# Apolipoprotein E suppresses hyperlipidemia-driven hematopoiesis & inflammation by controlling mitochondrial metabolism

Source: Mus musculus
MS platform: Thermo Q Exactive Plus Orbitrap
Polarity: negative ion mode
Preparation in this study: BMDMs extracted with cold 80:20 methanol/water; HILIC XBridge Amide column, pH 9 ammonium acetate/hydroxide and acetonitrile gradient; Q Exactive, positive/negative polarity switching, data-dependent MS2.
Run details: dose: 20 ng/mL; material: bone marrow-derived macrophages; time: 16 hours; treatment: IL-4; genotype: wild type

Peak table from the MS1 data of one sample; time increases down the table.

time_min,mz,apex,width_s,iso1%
0.06,91.030,2.8e5,7,-
0.09,128.036,1.0e6,10,-
0.09,69.010,5.3e5,7,-
0.09,134.889,5.8e4,12,-
0.09,61.986,5.3e4,16,-
0.09,125.900,5.2e4,16,-
0.09,198.909,4.9e4,16,-
0.12,86.000,1.1e6,10,-
0.12,243.900,8.0e5,5,-
0.12,153.869,4.7e5,14,-
0.12,155.866,3.1e5,12,-
0.12,245.895,2.8e5,5,-
0.12,162.940,2.8e5,21,-
0.12,135.921,2.0e5,35,-
0.12,98.025,1.6e5,80,-
0.12,134.900,1.4e5,24,-
0.12,225.927,8.8e4,12,-
0.12,190.860,8.1e4,14,-
0.12,124.984,7.8e4,9,-
0.12,218.876,7.0e4,9,-
0.12,130.992,6.7e4,16,-
0.12,137.918,6.5e4,30,-
0.12,63.993,5.9e4,28,-
0.12,134.953,5.6e4,16,-
0.12,134.852,4.8e4,23,-
0.12,105.989,4.8e4,9,-
0.12,213.880,4.7e4,16,-
0.15,132.900,9.0e5,24,-
0.15,161.914,3.9e5,10,-
0.15,143.992,2.7e5,19,-
0.15,66.010,2.1e5,26,-
0.15,159.966,1.6e5,17,-
0.15,138.890,1.2e5,26,-
0.15,216.881,1.1e5,10,-
0.15,189.862,4.7e4,14,-
0.18,268.050,1.2e5,104,-
0.18,156.984,5.4e4,17,-
0.18,148.970,5.1e4,17,-
0.21,160.908,6.8e4,135,-
0.21,119.031,6.6e4,17,-
